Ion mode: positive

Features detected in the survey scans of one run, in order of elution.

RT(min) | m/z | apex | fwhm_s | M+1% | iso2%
6.44 | 186.957 | 4.8e1 | 10 | - | -
6.44 | 269.139 | 2.0e1 | 4 | - | -
6.44 | 102.028 | 1.3e1 | 3 | - | -
6.44 | 177.130 | 9.1e0 | 3 | - | -
6.45 | 110.021 | 1.9e1 | 7 | - | -
6.45 | 149.028 | 9.7e0 | 3 | - | -
6.46 | 111.519 | 9.9e0 | 6 | - | -
6.47 | 141.962 | 4.3e1 | 12 | - | -
6.48 | 112.960 | 1.4e1 | 5 | - | -
6.49 | 405.123 | 1.2e1 | 4 | - | -
6.49 | 169.982 | 1.5e1 | 4 | - | -
6.49 | 130.011 | 1.0e1 | 5 | - | -
6.53 | 158.008 | 1.5e1 | 9 | - | -
6.53 | 149.953 | 1.1e1 | 4 | - | -
6.56 | 182.991 | 1.1e1 | 4 | - | -
6.57 | 171.996 | 1.8e1 | 4 | - | -
6.58 | 139.994 | 1.4e1 | 5 | - | -
6.60 | 115.966 | 2.1e1 | 18 | - | -
6.61 | 184.985 | 1.4e1 | 5 | - | -
6.62 | 241.887 | 1.1e1 | 3 | - | -
6.64 | 186.961 | 4.6e1 | 8 | - | -
6.66 | 156.972 | 1.6e1 | 6 | - | -
6.66 | 171.991 | 1.4e1 | 6 | - | -
6.67 | 141.959 | 3.7e1 | 6 | - | -
6.67 | 159.966 | 1.4e1 | 6 | - | -
6.67 | 139.022 | 1.1e1 | 4 | - | -
6.69 | 154.991 | 1.6e1 | 5 | - | -
6.69 | 182.975 | 1.2e1 | 8 | - | -
6.71 | 186.958 | 4.3e1 | 6 | - | -
6.71 | 141.964 | 4.2e1 | 2 | - | -
6.72 | 139.990 | 1.4e1 | 5 | - | -
6.74 | 111.986 | 2.5e1 | 23 | - | -
6.74 | 145.933 | 1.2e1 | 6 | - | -
6.75 | 171.993 | 1.9e1 | 21 | - | -
6.77 | 115.967 | 2.0e1 | 7 | - | -
6.77 | 114.971 | 1.2e1 | 11 | - | -
6.77 | 159.964 | 1.1e1 | 4 | - | -
6.78 | 141.962 | 5.3e1 | 26 | - | -
6.79 | 117.934 | 9.8e0 | 9 | - | -
6.81 | 258.890 | 1.4e1 | 11 | - | -
6.82 | 158.003 | 1.7e1 | 4 | - | -
6.82 | 182.988 | 1.1e1 | 3 | - | -
6.84 | 111.982 | 2.1e1 | 5 | - | -
6.84 | 111.522 | 9.1e0 | 7 | - | -
6.87 | 100.506 | 1.1e1 | 7 | - | -
6.87 | 115.964 | 2.4e1 | 8 | - | -
6.87 | 100.508 | 1.6e1 | 41 | - | -
6.94 | 117.938 | 1.2e1 | 6 | - | -
6.95 | 154.991 | 1.8e1 | 6 | - | -
6.96 | 186.958 | 4.8e1 | 15 | - | -
6.97 | 169.981 | 2.0e1 | 11 | - | -
6.98 | 186.959 | 5.0e1 | 12 | - | -
6.98 | 112.955 | 1.1e1 | 6 | - | -
6.98 | 139.983 | 1.4e1 | 4 | - | -
6.99 | 111.519 | 1.3e1 | 13 | - | -
6.99 | 159.963 | 1.2e1 | 5 | - | -
6.99 | 285.166 | 1.1e1 | 3 | - | -
7.00 | 110.018 | 2.4e1 | 11 | - | -
7.00 | 143.960 | 1.4e1 | 5 | - | -
7.02 | 171.997 | 1.3e1 | 13 | - | -
7.03 | 111.986 | 2.4e1 | 17 | - | -
7.03 | 154.991 | 2.0e1 | 9 | - | -
7.04 | 497.141 | 3.4e1 | 5 | - | -
7.04 | 112.960 | 1.7e1 | 5 | - | -
7.04 | 114.969 | 1.1e1 | 4 | - | -
7.04 | 102.093 | 1.0e1 | 3 | - | -
7.05 | 303.893 | 9.4e0 | 5 | - | -
7.06 | 143.964 | 1.1e1 | 3 | - | -
7.11 | 139.986 | 1.7e1 | 5 | - | -
7.12 | 241.891 | 1.7e1 | 3 | - | -
7.12 | 111.522 | 9.1e0 | 2 | - | -
7.13 | 182.986 | 1.2e1 | 3 | - | -
7.13 | 139.020 | 9.2e0 | 4 | - | -
7.15 | 130.009 | 1.0e1 | 3 | - | -
7.15 | 213.152 | 1.9e1 | 4 | - | -
7.15 | 112.953 | 9.8e0 | 4 | - | -
7.16 | 385.153 | 5.0e1 | 4 | - | -
7.16 | 307.088 | 3.8e1 | 5 | - | -
7.16 | 679.434 | 3.6e1 | 4 | - | -
7.16 | 267.073 | 2.6e1 | 2 | - | -
7.16 | 681.406 | 1.7e1 | 3 | - | -
7.17 | 149.134 | 4.3e1 | 7 | - | -
7.17 | 360.272 | 3.3e1 | 4 | - | -
7.17 | 159.120 | 2.6e1 | 5 | - | -
7.17 | 387.147 | 2.0e1 | 3 | - | -
7.17 | 311.226 | 1.3e1 | 4 | - | -
7.18 | 374.290 | 4.3e1 | 6 | - | -
7.18 | 141.958 | 3.0e1 | 3 | - | -
7.18 | 133.102 | 2.1e1 | 5 | - | -
7.19 | 186.956 | 3.1e1 | 2 | - | -
7.19 | 362.137 | 1.4e1 | 4 | - | -
7.20 | 365.132 | 3.0e1 | 3 | - | -
7.20 | 156.969 | 1.1e1 | 9 | - | -
7.22 | 114.968 | 1.3e1 | 3 | - | -
7.23 | 115.964 | 2.2e1 | 11 | - | -
7.23 | 111.521 | 1.3e1 | 8 | - | -
7.23 | 143.964 | 1.0e1 | 5 | - | -
7.24 | 557.166 | 1.6e1 | 4 | - | -
7.24 | 258.884 | 9.1e0 | 6 | - | -
7.26 | 141.959 | 4.0e1 | 6 | - | -
7.26 | 171.992 | 1.7e1 | 3 | - | -
7.26 | 130.003 | 1.0e1 | 4 | - | -
7.27 | 112.016 | 3.4e1 | 43 | - | -
7.29 | 145.931 | 1.6e1 | 8 | - | -
7.29 | 159.967 | 1.4e1 | 4 | - | -
7.29 | 158.005 | 1.1e1 | 8 | - | -
7.30 | 139.986 | 1.8e1 | 3 | - | -
7.31 | 114.974 | 1.4e1 | 13 | - | -
7.34 | 112.959 | 1.4e1 | 5 | - | -
7.37 | 111.988 | 2.3e1 | 11 | - | -
7.37 | 139.991 | 2.0e1 | 19 | - | -
7.37 | 241.888 | 1.4e1 | 7 | - | -
7.39 | 115.964 | 1.6e1 | 7 | - | -
7.40 | 401.177 | 2.7e1 | 3 | - | -
7.40 | 158.007 | 1.5e1 | 5 | - | -
7.41 | 473.136 | 1.4e1 | 3 | - | -
7.42 | 258.892 | 1.5e1 | 7 | - | -
7.43 | 102.093 | 9.1e0 | 5 | - | -
7.44 | 159.967 | 1.6e1 | 9 | - | -
7.45 | 186.961 | 4.5e1 | 15 | - | -
7.46 | 114.974 | 1.3e1 | 5 | - | -
7.48 | 117.962 | 9.1e0 | 3 | - | -
7.49 | 241.883 | 1.3e1 | 4 | - | -
7.49 | 143.961 | 1.2e1 | 10 | - | -
7.49 | 258.881 | 1.0e1 | 3 | - | -
7.50 | 141.961 | 4.8e1 | 23 | - | -
7.50 | 154.990 | 1.8e1 | 7 | - | -
7.53 | 112.961 | 2.2e1 | 8 | - | -
7.53 | 169.982 | 1.7e1 | 8 | - | -
7.53 | 147.117 | 4.5e1 | 5 | - | -
7.53 | 171.995 | 1.6e1 | 7 | - | -
7.53 | 510.201 | 1.3e1 | 4 | - | -
7.54 | 323.082 | 3.7e1 | 3 | - | -
7.54 | 112.016 | 3.5e1 | 27 | - | -
7.55 | 251.125 | 2.1e1 | 3 | - | -
7.55 | 115.966 | 2.0e1 | 10 | - | -
7.55 | 156.966 | 1.9e1 | 4 | - | -
7.56 | 111.516 | 1.2e1 | 3 | - | -
7.58 | 362.287 | 3.4e1 | 5 | - | -
7.58 | 111.983 | 3.1e1 | 8 | - | -
7.58 | 719.412 | 2.7e1 | 4 | - | -
7.58 | 367.156 | 2.7e1 | 4 | - | -
7.59 | 613.297 | 1.8e1 | 4 | - | -
7.59 | 713.399 | 1.2e1 | 3 | - | -
7.59 | 125.096 | 1.0e1 | 3 | - | -
7.59 | 683.472 | 3.6e1 | 4 | - | -
7.59 | 159.118 | 3.3e1 | 4 | - | -
7.59 | 135.119 | 2.4e1 | 3 | - | -
7.59 | 389.161 | 2.1e1 | 4 | - | -
7.60 | 177.127 | 3.2e1 | 5 | - | -
7.60 | 167.145 | 1.3e1 | 4 | - | -
7.60 | 768.314 | 1.1e1 | 3 | - | -
7.61 | 376.308 | 4.5e1 | 5 | - | -
7.61 | 213.151 | 3.1e1 | 3 | - | -
7.61 | 253.079 | 1.6e1 | 3 | - | -
7.61 | 154.990 | 1.2e1 | 3 | - | -
7.62 | 111.521 | 1.0e1 | 3 | - | -
7.63 | 387.173 | 5.1e1 | 2 | - | -
7.63 | 177.131 | 2.4e1 | 3 | - | -
7.63 | 426.172 | 1.6e1 | 4 | - | -
7.63 | 135.114 | 1.2e1 | 4 | - | -
7.64 | 147.117 | 1.0e1 | 5 | - | -
7.65 | 165.130 | 1.6e1 | 4 | - | -
7.65 | 117.959 | 1.0e1 | 3 | - | -
7.66 | 269.225 | 1.4e1 | 5 | - | -
7.67 | 112.957 | 1.5e1 | 7 | - | -
7.67 | 241.891 | 1.0e1 | 5 | - | -
7.70 | 162.140 | 3.2e1 | 5 | - | -
7.70 | 139.990 | 1.6e1 | 5 | - | -
7.71 | 180.150 | 4.0e1 | 6 | - | -
7.71 | 119.086 | 2.4e1 | 6 | - | -
7.71 | 273.084 | 2.1e1 | 4 | - | -
7.71 | 156.968 | 1.1e1 | 6 | - | -
7.71 | 310.098 | 9.1e0 | 4 | - | -
7.72 | 135.120 | 2.4e1 | 5 | - | -
7.72 | 121.101 | 1.2e1 | 4 | - | -
7.72 | 749.305 | 1.2e1 | 2 | - | -
7.72 | 105.071 | 1.1e1 | 4 | - | -
7.74 | 237.146 | 3.7e1 | 4 | - | -
7.75 | 158.004 | 1.6e1 | 8 | - | -
7.75 | 111.520 | 1.1e1 | 8 | - | -
7.75 | 117.935 | 1.1e1 | 11 | - | -
7.79 | 115.965 | 2.2e1 | 10 | - | -
7.79 | 143.962 | 9.1e0 | 4 | - | -
7.80 | 169.980 | 2.5e1 | 8 | - | -
7.80 | 159.966 | 1.2e1 | 12 | - | -
7.81 | 182.980 | 2.0e1 | 3 | - | -
7.83 | 258.893 | 1.0e1 | 4 | - | -
7.86 | 111.981 | 3.1e1 | 11 | - | -
7.86 | 158.005 | 1.5e1 | 7 | - | -
7.86 | 114.974 | 1.0e1 | 5 | - | -
7.89 | 241.888 | 1.6e1 | 5 | - | -
7.89 | 552.327 | 9.1e0 | 3 | - | -
7.90 | 171.991 | 1.1e1 | 4 | - | -
7.91 | 145.931 | 1.1e1 | 5 | - | -
7.93 | 111.986 | 2.3e1 | 7 | - | -
7.94 | 257.229 | 2.0e1 | 5 | - | -
7.94 | 283.245 | 1.8e1 | 5 | - | -
7.94 | 100.508 | 1.7e1 | 25 | - | -
7.94 | 505.273 | 9.1e0 | 3 | - | -
